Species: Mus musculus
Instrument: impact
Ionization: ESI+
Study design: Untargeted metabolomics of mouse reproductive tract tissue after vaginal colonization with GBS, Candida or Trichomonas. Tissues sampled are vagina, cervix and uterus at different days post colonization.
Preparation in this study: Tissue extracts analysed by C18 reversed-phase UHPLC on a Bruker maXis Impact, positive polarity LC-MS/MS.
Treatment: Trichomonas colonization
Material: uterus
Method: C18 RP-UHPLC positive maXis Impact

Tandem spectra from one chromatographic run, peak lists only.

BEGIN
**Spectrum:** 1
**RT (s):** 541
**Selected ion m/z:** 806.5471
#m/z	height (%)
146.978	16.1
184.068	100.0
185.072	5.9
621.469	13.1
622.473	4.5
625.501	2.9
745.459	9.8
746.461	4.9
804.533	12.9
806.546	6.4
END

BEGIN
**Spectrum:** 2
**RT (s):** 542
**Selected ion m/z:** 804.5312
#m/z	height (%)
146.978	26.4
184.069	100.0
185.071	4.4
599.487	4.8
621.470	26.8
622.476	11.0
745.460	19.4
746.461	10.9
749.493	3.9
804.533	30.9
END

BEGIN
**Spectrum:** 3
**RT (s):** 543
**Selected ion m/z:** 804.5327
#m/z	height (%)
86.095	4.9
146.978	35.5
184.069	100.0
185.071	5.9
599.492	8.5
621.471	41.7
622.473	18.2
745.458	32.0
746.460	14.7
804.531	44.7
END

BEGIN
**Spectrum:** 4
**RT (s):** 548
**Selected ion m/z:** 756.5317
#m/z	height (%)
146.978	14.8
184.069	100.0
185.071	2.9
551.489	6.1
571.459	2.2
573.468	6.2
697.464	6.4
698.460	3.5
754.517	3.4
756.537	10.4
END

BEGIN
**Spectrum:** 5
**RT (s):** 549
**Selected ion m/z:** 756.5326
#m/z	height (%)
146.978	17.3
184.068	100.0
185.071	4.0
551.488	5.1
571.455	3.6
573.472	6.2
695.448	2.9
697.460	8.5
698.467	3.4
756.530	12.2
END

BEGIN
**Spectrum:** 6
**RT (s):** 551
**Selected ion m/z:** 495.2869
#m/z	height (%)
158.959	1.6
184.068	1.8
226.946	1.1
363.190	1.5
493.250	1.1
495.288	100.0
END

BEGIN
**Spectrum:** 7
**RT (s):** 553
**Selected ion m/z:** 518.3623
#m/z	height (%)
249.060	5.4
305.121	22.7
306.123	3.7
361.183	100.0
362.187	18.8
363.192	2.6
417.245	49.5
418.247	13.1
473.306	22.6
474.308	7.6
END

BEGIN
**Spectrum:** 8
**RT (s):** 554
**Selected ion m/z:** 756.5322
#m/z	height (%)
146.977	26.2
184.068	100.0
549.473	4.6
551.489	7.6
571.452	7.0
573.470	8.3
695.444	6.2
697.461	10.6
754.514	9.5
756.532	13.9
END

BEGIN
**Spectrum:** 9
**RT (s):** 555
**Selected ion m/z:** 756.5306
#m/z	height (%)
146.978	27.6
184.068	100.0
551.490	6.5
571.455	6.8
573.474	8.0
695.444	7.9
697.460	9.6
698.464	4.3
754.516	12.5
756.529	15.5
END

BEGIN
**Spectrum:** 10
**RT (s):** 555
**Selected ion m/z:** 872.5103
#m/z	height (%)
146.979	20.1
184.068	17.4
599.487	7.4
621.472	39.0
622.467	10.8
745.462	44.2
746.462	14.4
804.531	100.0
805.536	53.2
806.537	12.5
END

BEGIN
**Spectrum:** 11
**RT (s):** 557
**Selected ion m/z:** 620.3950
#m/z	height (%)
353.947	9.3
393.957	15.4
415.965	19.6
455.976	9.7
475.984	16.0
477.975	23.6
539.988	72.1
558.005	33.0
561.320	8.1
620.396	100.0
END

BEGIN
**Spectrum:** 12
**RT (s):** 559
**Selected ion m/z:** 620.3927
#m/z	height (%)
184.068	21.4
289.932	10.4
331.943	17.3
393.962	13.6
475.978	20.5
477.978	32.2
539.990	71.5
540.995	10.1
558.001	29.9
620.394	100.0
END

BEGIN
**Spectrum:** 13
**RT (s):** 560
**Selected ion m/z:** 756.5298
#m/z	height (%)
146.978	32.0
184.068	100.0
549.473	4.4
551.487	6.2
571.453	7.2
573.469	6.4
695.444	7.3
697.458	9.5
754.514	11.8
756.531	14.0
END

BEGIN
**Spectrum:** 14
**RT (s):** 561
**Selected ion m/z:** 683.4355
#m/z	height (%)
683.434	70.7
683.673	7.0
683.766	100.0
END

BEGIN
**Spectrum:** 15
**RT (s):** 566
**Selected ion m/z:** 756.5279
#m/z	height (%)
146.977	23.4
184.068	100.0
549.472	5.1
551.487	5.8
571.454	5.9
573.468	7.6
695.444	7.3
697.458	9.2
754.517	10.2
756.530	12.7
END

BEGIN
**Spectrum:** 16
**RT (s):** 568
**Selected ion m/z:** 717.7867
#m/z	height (%)
86.091	2.2
158.964	2.2
184.067	100.0
185.072	3.4
715.484	3.7
717.791	28.1
END

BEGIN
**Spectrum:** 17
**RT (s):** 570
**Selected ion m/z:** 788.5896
#m/z	height (%)
124.995	2.1
146.976	2.2
184.067	100.0
185.070	6.6
603.516	2.2
786.518	14.0
787.019	12.8
788.591	6.0
END

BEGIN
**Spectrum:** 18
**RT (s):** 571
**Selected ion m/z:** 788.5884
#m/z	height (%)
146.978	2.1
184.067	100.0
185.071	6.2
786.517	24.3
787.020	18.3
788.592	5.8
END

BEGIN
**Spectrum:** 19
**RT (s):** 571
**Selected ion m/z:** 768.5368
#m/z	height (%)
146.977	28.1
184.067	100.0
341.292	21.5
627.515	57.0
628.516	31.9
707.476	13.9
709.491	16.0
766.149	13.6
766.482	12.8
766.814	13.6
END

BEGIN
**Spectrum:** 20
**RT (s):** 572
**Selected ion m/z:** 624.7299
#m/z	height (%)
226.945	4.2
415.959	2.2
455.972	2.7
475.978	4.0
477.969	5.5
539.989	8.9
557.998	5.1
622.010	100.0
623.018	15.0
624.731	25.7
END

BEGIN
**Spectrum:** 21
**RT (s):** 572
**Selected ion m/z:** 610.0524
#m/z	height (%)
184.069	9.5
200.946	9.9
282.270	18.6
299.298	13.6
309.314	12.6
310.300	27.5
327.330	19.6
565.536	16.6
566.557	9.5
610.056	100.0
END

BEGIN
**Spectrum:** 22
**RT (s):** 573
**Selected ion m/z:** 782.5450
#m/z	height (%)
146.977	39.7
184.067	100.0
185.071	5.9
577.502	8.9
597.468	8.7
599.483	11.7
721.457	8.2
723.471	13.4
780.529	13.0
782.544	27.6
END

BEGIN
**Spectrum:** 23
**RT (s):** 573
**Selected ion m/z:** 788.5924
#m/z	height (%)
146.977	2.7
184.067	100.0
185.071	6.5
603.518	2.6
605.533	2.5
649.498	2.1
786.518	33.7
787.019	33.5
788.590	7.0
END

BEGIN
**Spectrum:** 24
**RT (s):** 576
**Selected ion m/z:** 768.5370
#m/z	height (%)
146.978	23.6
184.067	81.7
341.294	39.8
627.515	100.0
628.518	41.2
629.521	14.1
709.493	15.6
766.150	15.8
766.485	27.4
766.819	14.5
END

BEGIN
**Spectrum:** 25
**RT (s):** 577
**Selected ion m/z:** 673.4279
#m/z	height (%)
629.367	7.3
670.443	21.9
671.462	29.4
673.427	100.0
END

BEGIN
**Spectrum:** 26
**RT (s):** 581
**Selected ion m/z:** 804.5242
#m/z	height (%)
86.094	11.0
146.976	61.0
184.067	100.0
599.485	11.8
621.466	35.2
622.467	12.5
745.453	25.6
747.461	12.8
749.483	13.4
804.525	33.6
END

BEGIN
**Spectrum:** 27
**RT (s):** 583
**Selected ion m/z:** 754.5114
#m/z	height (%)
86.095	2.2
146.977	13.2
184.067	100.0
185.070	3.1
551.484	3.1
571.453	3.0
573.468	3.8
695.445	2.8
697.459	4.9
754.512	4.8
END

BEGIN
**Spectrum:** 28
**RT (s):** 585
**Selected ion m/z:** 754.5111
#m/z	height (%)
124.995	2.2
146.977	14.1
184.067	100.0
185.069	3.1
551.483	2.7
571.454	3.1
573.465	3.5
695.441	2.5
697.454	5.1
754.512	3.7
END

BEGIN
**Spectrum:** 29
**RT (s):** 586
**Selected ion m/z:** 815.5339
#m/z	height (%)
146.977	7.5
184.067	78.7
185.070	8.9
207.991	4.1
627.518	3.1
812.494	7.7
812.563	4.2
813.497	6.7
813.578	3.4
815.535	100.0
END

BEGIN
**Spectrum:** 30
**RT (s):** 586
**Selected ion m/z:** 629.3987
#m/z	height (%)
90.974	5.3
158.959	9.5
226.947	15.4
629.400	100.0
END

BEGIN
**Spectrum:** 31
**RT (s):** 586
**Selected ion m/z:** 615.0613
#m/z	height (%)
282.267	8.6
299.295	4.5
310.300	10.1
311.308	4.6
327.318	4.6
613.438	5.8
615.062	100.0
END

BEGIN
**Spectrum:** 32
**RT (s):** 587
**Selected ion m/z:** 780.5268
#m/z	height (%)
146.977	100.0
184.067	74.0
575.484	19.3
597.467	35.5
598.471	13.7
599.481	22.7
721.457	38.4
722.460	15.6
723.470	28.2
780.527	51.5
END

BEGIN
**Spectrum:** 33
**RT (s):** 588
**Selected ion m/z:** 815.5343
#m/z	height (%)
146.976	4.9
184.067	71.1
185.069	5.4
207.992	3.2
627.518	2.6
755.466	3.9
812.495	9.7
812.583	3.8
813.502	6.8
815.535	100.0
END

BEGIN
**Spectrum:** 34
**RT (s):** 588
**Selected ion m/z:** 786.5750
#m/z	height (%)
146.977	13.3
184.067	100.0
185.070	7.3
600.485	5.1
723.468	3.4
724.476	5.2
782.542	3.0
783.544	10.2
784.554	7.2
786.572	3.1
END

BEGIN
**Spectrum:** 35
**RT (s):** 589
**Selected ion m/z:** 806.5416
#m/z	height (%)
146.976	65.7
184.067	100.0
621.468	17.2
623.480	19.8
625.497	11.7
745.453	12.0
747.471	21.0
749.487	12.0
804.526	17.7
806.539	30.0
END

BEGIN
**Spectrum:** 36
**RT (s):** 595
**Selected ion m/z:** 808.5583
#m/z	height (%)
86.094	9.7
146.977	54.8
184.067	100.0
623.480	18.5
625.495	13.5
747.473	11.2
749.484	10.5
751.503	11.0
806.543	23.9
808.559	15.6
END

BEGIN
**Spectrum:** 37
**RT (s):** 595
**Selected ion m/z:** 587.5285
#m/z	height (%)
129.984	2.3
158.959	2.8
216.914	2.3
585.380	23.1
585.459	2.0
585.709	35.9
587.529	100.0
END

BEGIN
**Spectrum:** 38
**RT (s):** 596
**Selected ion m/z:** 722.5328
#m/z	height (%)
184.067	100.0
185.071	5.1
226.945	11.1
243.935	5.3
578.501	18.2
579.516	5.6
685.418	5.6
719.466	7.4
720.568	5.0
722.530	81.8
END

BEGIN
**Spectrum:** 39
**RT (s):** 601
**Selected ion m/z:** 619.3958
#m/z	height (%)
216.916	8.4
226.942	17.5
438.263	6.3
477.967	6.8
539.949	7.1
539.993	18.6
557.995	7.5
616.576	6.8
617.419	6.3
619.401	100.0
END

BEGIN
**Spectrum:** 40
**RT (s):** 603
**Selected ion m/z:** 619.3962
#m/z	height (%)
158.960	9.9
226.943	10.1
393.960	4.2
475.976	5.0
539.986	10.8
557.999	6.9
616.556	5.1
617.446	5.7
619.400	100.0
END

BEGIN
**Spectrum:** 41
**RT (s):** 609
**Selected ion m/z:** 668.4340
#m/z	height (%)
90.975	10.6
158.960	19.0
226.944	39.2
283.253	10.1
311.289	4.6
668.431	100.0
END

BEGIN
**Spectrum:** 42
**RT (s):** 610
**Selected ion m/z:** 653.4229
#m/z	height (%)
158.958	11.5
216.913	11.9
226.944	41.0
243.931	10.7
635.401	5.6
653.420	100.0
END

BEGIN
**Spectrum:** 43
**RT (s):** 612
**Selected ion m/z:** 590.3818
#m/z	height (%)
90.974	4.1
158.960	8.2
184.883	3.7
216.918	7.7
226.946	8.0
252.869	9.9
320.853	6.9
587.533	39.1
588.532	21.5
590.383	100.0
END

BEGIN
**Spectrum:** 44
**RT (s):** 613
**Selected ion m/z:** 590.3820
#m/z	height (%)
90.975	4.9
158.959	12.6
184.885	3.4
216.919	4.3
226.945	10.2
252.870	10.4
320.850	5.8
587.531	37.9
588.537	26.0
590.382	100.0
END

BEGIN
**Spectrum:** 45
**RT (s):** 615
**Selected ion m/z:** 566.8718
#m/z	height (%)
90.974	32.0
129.985	4.7
158.959	47.8
184.883	3.5
226.944	100.0
282.265	3.3
294.923	4.2
310.296	3.4
END

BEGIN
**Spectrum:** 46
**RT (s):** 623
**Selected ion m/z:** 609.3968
#m/z	height (%)
90.975	5.4
129.983	13.0
158.961	4.8
200.947	9.4
216.916	7.0
226.942	5.2
282.270	4.1
565.553	3.1
607.334	3.1
609.400	100.0
END

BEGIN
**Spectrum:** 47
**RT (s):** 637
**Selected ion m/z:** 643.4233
#m/z	height (%)
90.973	4.6
129.985	6.1
158.959	9.3
216.917	13.6
226.945	24.0
243.936	5.4
265.960	7.7
304.964	4.5
641.423	4.5
643.422	100.0
END

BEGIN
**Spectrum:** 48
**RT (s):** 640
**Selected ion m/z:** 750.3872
#m/z	height (%)
158.960	2.8
216.916	4.6
226.945	9.4
361.265	3.0
693.339	2.4
709.365	100.0
710.367	56.6
711.362	55.6
712.366	19.1
713.369	4.6
END

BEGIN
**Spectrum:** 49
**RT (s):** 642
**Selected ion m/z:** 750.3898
#m/z	height (%)
158.959	3.3
216.917	2.6
226.945	4.6
709.366	100.0
710.370	51.1
711.367	52.6
712.368	18.2
713.366	2.9
750.392	2.0
END

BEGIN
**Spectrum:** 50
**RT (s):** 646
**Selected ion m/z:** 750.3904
#m/z	height (%)
226.947	4.1
709.246	2.5
709.364	100.0
710.369	52.1
711.363	55.2
712.367	20.4
713.365	2.3
END

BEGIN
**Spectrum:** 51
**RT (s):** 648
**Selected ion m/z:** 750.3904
#m/z	height (%)
216.916	2.1
226.947	5.1
693.338	2.2
709.366	100.0
710.367	49.4
711.364	50.0
712.368	19.4
713.370	3.0
END

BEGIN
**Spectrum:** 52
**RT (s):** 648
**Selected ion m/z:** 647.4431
#m/z	height (%)
129.987	5.0
158.961	4.8
189.157	4.4
216.917	5.0
226.945	19.2
265.957	6.4
291.108	4.7
347.171	9.5
441.284	8.8
647.447	100.0
END

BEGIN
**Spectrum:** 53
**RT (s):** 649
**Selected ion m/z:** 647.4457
#m/z	height (%)
129.984	5.8
147.114	6.4
158.961	7.2
216.918	5.3
226.946	19.2
243.935	5.7
291.107	6.0
347.170	15.9
441.281	14.7
647.445	100.0
END

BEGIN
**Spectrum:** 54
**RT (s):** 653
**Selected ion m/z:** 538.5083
#m/z	height (%)
129.985	11.4
158.959	4.6
197.971	4.5
252.263	15.3
253.264	3.7
264.263	100.0
265.265	25.3
265.957	6.4
282.272	17.6
520.498	3.5
END

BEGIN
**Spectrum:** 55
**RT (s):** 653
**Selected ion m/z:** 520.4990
#m/z	height (%)
129.986	9.1
158.960	6.1
216.919	7.4
226.943	9.6
264.263	100.0
265.267	22.7
282.275	15.7
END

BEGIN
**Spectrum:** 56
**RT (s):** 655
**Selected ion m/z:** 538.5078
#m/z	height (%)
90.976	6.2
129.985	18.2
158.961	8.7
197.973	6.8
252.263	13.5
264.263	100.0
265.266	16.2
265.958	9.5
282.272	12.6
520.502	4.6
END

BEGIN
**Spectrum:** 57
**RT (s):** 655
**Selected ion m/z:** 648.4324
#m/z	height (%)
90.975	2.7
158.957	2.7
216.918	4.3
226.946	14.5
242.925	2.3
265.952	2.9
347.170	5.0
441.276	4.5
645.651	3.2
648.431	100.0
END

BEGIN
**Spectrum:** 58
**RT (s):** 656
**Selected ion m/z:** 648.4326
#m/z	height (%)
90.976	3.5
129.986	2.8
158.960	6.3
216.918	3.1
226.946	9.6
243.937	3.6
265.955	2.5
347.166	3.6
441.280	2.4
648.432	100.0
END

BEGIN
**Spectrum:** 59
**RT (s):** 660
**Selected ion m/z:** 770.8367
#m/z	height (%)
90.975	4.2
129.986	4.5
158.960	25.2
164.008	3.5
226.947	100.0
227.951	3.9
265.957	14.3
294.931	4.4
362.920	22.0
430.902	10.1
END

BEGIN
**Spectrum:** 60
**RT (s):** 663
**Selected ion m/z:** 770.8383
#m/z	height (%)
90.974	3.6
129.985	3.4
158.962	20.5
164.008	3.2
226.947	100.0
265.959	7.8
294.934	2.7
362.920	18.3
430.907	13.4
498.895	3.5
END
